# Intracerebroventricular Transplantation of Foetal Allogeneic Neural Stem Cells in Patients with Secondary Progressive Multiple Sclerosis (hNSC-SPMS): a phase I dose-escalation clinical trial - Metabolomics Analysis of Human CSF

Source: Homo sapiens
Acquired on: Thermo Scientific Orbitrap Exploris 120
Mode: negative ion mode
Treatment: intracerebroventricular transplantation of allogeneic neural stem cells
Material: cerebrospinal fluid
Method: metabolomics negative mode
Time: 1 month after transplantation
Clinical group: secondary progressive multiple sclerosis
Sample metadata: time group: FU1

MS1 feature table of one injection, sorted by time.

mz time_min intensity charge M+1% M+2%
655.0680 3.44 7.6e4 1 53 -
113.9890 3.44 6.6e4 - - -
653.0891 3.44 1.8e5 1 60 -
739.1209 3.44 9.7e4 - - -
815.1788 3.45 4.1e5 1 74 58
747.1912 3.45 3.2e5 - - -
835.1877 3.45 1.5e6 - - -
896.1848 3.45 1.2e6 - - -
951.1249 3.45 5.3e5 - - -
862.0748 3.45 4.2e5 1 77 39
953.1237 3.45 3.8e5 1 61 31
654.0734 3.45 1.5e5 - - -
611.0966 3.45 1.5e5 1 52 -
872.1094 3.45 1.4e5 1 83 38
901.1817 3.45 9.1e4 1 36 -
877.1563 3.45 8.3e4 - - -
826.1434 3.45 7.7e4 - - -
861.0744 3.46 4.6e5 - - -
838.1858 3.46 1.7e5 - - -
737.1230 3.46 1.3e5 - - -
655.0859 3.46 9.1e4 - - -
557.0775 3.46 8.5e4 - - -
825.1422 3.46 8.4e4 - - -
875.1052 3.46 7.1e4 - - -
790.1454 3.46 6.6e4 - - -
519.1036 3.46 5.0e5 1 42 22
821.1162 3.46 2.2e5 1 53 55
555.0803 3.46 1.7e5 - - -
93.0206 3.46 1.3e5 - - -
731.0668 3.46 9.0e4 1 73 -
135.0425 3.46 7.2e4 - - -
705.0972 3.46 6.7e4 - - -
579.1248 3.46 3.1e5 1 49 30
857.0928 3.46 2.3e5 1 72 75
136.8632 3.46 2.0e5 - - -
860.0910 3.46 1.7e5 - - -
565.1090 3.46 1.6e5 1 42 30
898.1525 3.46 1.3e5 1 47 -
811.1296 3.46 1.2e5 - - -
803.1060 3.47 8.2e5 1 60 59
475.1316 3.47 1.2e5 - - -
403.0922 3.47 1.2e5 - - -
805.1765 3.47 1.2e5 - - -
248.5816 3.47 8.7e4 - - -
822.1665 3.48 9.4e4 1 81 83
797.1445 3.48 4.0e5 1 51 38
160.9374 3.48 1.6e5 - - -
371.0658 3.49 2.4e5 - - -
807.1028 3.49 7.6e4 - - -
93.0206 3.50 9.0e4 - - -
481.0980 3.50 1.0e5 - - -
163.0401 3.50 7.8e4 - - -
126.9359 3.50 6.7e4 - - -
499.0895 3.51 5.6e5 1 36 -
365.2464 3.51 4.8e5 1 23 -
299.0264 3.51 3.3e5 - - -
312.1721 3.51 1.4e5 - - -
671.1183 3.51 1.2e5 1 42 -
393.2960 3.51 8.1e4 - - -
295.2642 3.51 7.4e4 - - -
300.0259 3.51 7.3e4 - - -
372.0654 3.51 7.2e4 - - -
497.0928 3.51 1.1e6 - - -
141.0169 3.51 5.9e5 - - -
795.1668 3.51 2.0e5 1 47 25
512.3618 3.51 1.4e5 - - -
94.9808 3.51 1.3e5 - - -
160.9375 3.52 2.0e5 - - -
92.9280 3.52 7.2e4 - - -
93.0205 3.52 8.7e4 - - -
670.1211 3.53 1.4e5 - - -
929.1328 3.53 1.0e6 1 81 103
896.1548 3.53 6.3e5 1 48 -
373.0452 3.53 2.5e5 - - -
958.1503 3.53 1.4e5 - - -
225.0076 3.53 9.8e4 - - -
705.0971 3.53 8.3e4 1 50 65
824.1452 3.54 2.4e5 1 84 67
447.0641 3.54 1.6e5 1 36 -
141.0169 3.54 6.1e5 - - -
761.1497 3.54 3.7e5 1 74 56
649.1259 3.54 1.4e5 - - -
781.0943 3.54 7.2e4 1 49 74
933.1290 3.55 4.1e5 1 51 -
956.1515 3.55 2.2e5 1 86 -
283.0315 3.55 1.6e5 - - -
879.0851 3.55 1.3e5 1 89 61
93.0206 3.55 9.9e4 - - -
959.1499 3.55 9.2e4 1 64 -
882.0842 3.55 7.4e4 - - -
425.0711 3.55 8.6e4 - - -
78.9189 3.55 4.4e5 - - -
803.1601 3.57 3.9e5 1 69 67
509.3619 3.57 1.1e6 1 33 44
341.1740 3.57 8.1e5 1 13 38
126.9050 3.57 5.5e5 - - -
498.0925 3.57 3.7e5 - - -
277.0514 3.57 1.3e5 - - -
755.2395 3.57 1.1e5 1 49 -
161.9136 3.57 1.0e5 - - -
789.1448 3.57 1.0e5 1 73 62
536.3809 3.57 9.2e4 - - -
116.9724 3.57 8.8e4 - - -
307.1945 3.57 7.3e4 - - -
137.8919 3.57 6.8e4 - - -
799.1440 3.58 7.1e4 - - -
817.1574 3.58 9.7e4 - - -
857.0924 3.59 5.0e5 1 86 97
149.0096 3.59 4.4e5 1 6 -
821.1164 3.59 2.1e5 1 67 70
579.0702 3.59 1.1e5 1 54 38
731.0666 3.59 7.4e4 - - -
134.8648 3.59 5.1e5 - - -
735.1441 3.59 4.7e5 1 53 65
136.8632 3.59 2.4e5 - - -
822.1656 3.59 7.3e4 1 49 -
160.8679 3.59 7.3e4 - - -
729.0877 3.59 7.1e4 - - -
795.1467 3.59 3.6e5 1 62 95
371.0659 3.59 2.9e5 1 24 22
160.9374 3.59 2.2e5 - - -
485.2711 3.59 7.7e4 - - -
421.1483 3.59 6.6e4 - - -
80.9169 3.60 4.9e5 - - -
968.2237 3.60 1.4e5 1 84 65
501.0865 3.60 1.1e5 - - -
759.1706 3.60 1.0e5 1 57 -
74.9907 3.60 7.5e4 - - -
389.0765 3.60 7.3e4 - - -
202.9704 3.60 6.6e4 - - -
158.8709 3.61 1.4e5 - - -
134.8661 3.61 3.0e5 - - -
92.0216 3.61 8.9e4 - - -
116.9448 3.61 7.0e4 - - -
118.9328 3.62 9.1e5 - - -
947.2002 3.62 1.9e5 1 40 -
201.9574 3.62 1.7e5 - - -
873.1068 3.62 1.2e5 - - -
872.1092 3.62 7.6e4 - - -
748.1481 3.63 7.6e5 1 56 43
803.0869 3.63 5.8e5 1 60 52
449.3403 3.63 1.5e5 - - -
507.0482 3.63 1.0e5 - - -
685.1517 3.63 1.1e6 1 51 37
149.0096 3.63 9.7e5 - - -
141.0169 3.63 7.2e5 - - -
217.8539 3.63 4.1e5 - - -
670.1396 3.63 1.3e5 - - -
131.0350 3.63 7.2e4 - - -
655.1230 3.63 6.9e4 - - -
667.1412 3.64 4.4e5 1 55 42
295.2643 3.64 2.2e5 - - -
523.0619 3.64 2.1e5 1 28 -
366.2222 3.64 1.6e5 - - -
168.9894 3.64 7.1e4 - - -
123.9021 3.64 9.5e5 - - -
473.3850 3.64 6.1e5 1 28 -
505.0512 3.64 5.7e5 1 29 -
391.3060 3.64 5.6e5 - - -
391.3149 3.64 4.8e5 - - -
417.3405 3.64 2.9e5 - - -
74.9907 3.64 1.7e5 - - -
240.0771 3.64 1.3e5 - - -
809.1343 3.64 1.3e5 1 51 -
369.3010 3.64 1.1e5 - - -
222.1248 3.64 1.1e5 - - -
377.2903 3.64 1.0e5 - - -
459.3691 3.64 9.7e4 - - -
207.1058 3.64 9.1e4 - - -
116.9724 3.64 8.8e4 - - -
377.2990 3.64 8.7e4 - - -
222.1212 3.64 7.5e4 - - -
214.8593 3.64 1.7e5 - - -
281.2486 3.64 1.6e5 - - -
683.1725 3.64 1.2e5 - - -
535.4029 3.64 1.2e5 - - -
134.0472 3.64 1.0e5 - - -
965.2505 3.64 1.0e5 - - -
84.9512 3.64 8.3e4 - - -
128.0354 3.64 8.2e4 - - -
403.3247 3.64 8.1e4 - - -
374.0450 3.64 7.0e4 - - -
179.0562 3.64 7.0e4 - - -
806.1346 3.65 4.8e5 1 72 65
112.9550 3.65 1.3e5 - - -
227.2018 3.65 1.2e5 - - -
171.1391 3.65 8.8e4 - - -
955.2313 3.65 8.8e4 - - -
147.9466 3.65 6.5e4 - - -
952.2349 3.65 3.4e5 1 90 -
161.0455 3.65 3.1e5 - - -
159.9423 3.65 2.7e5 - - -
785.1094 3.65 2.4e5 - - -
221.0667 3.65 1.4e5 - - -
734.1150 3.65 1.2e5 - - -
218.8521 3.65 1.0e5 - - -
107.9233 3.65 9.1e4 - - -
803.1044 3.66 4.7e5 - - -
804.1060 3.66 4.1e5 1 70 39
125.9003 3.66 3.5e5 - - -
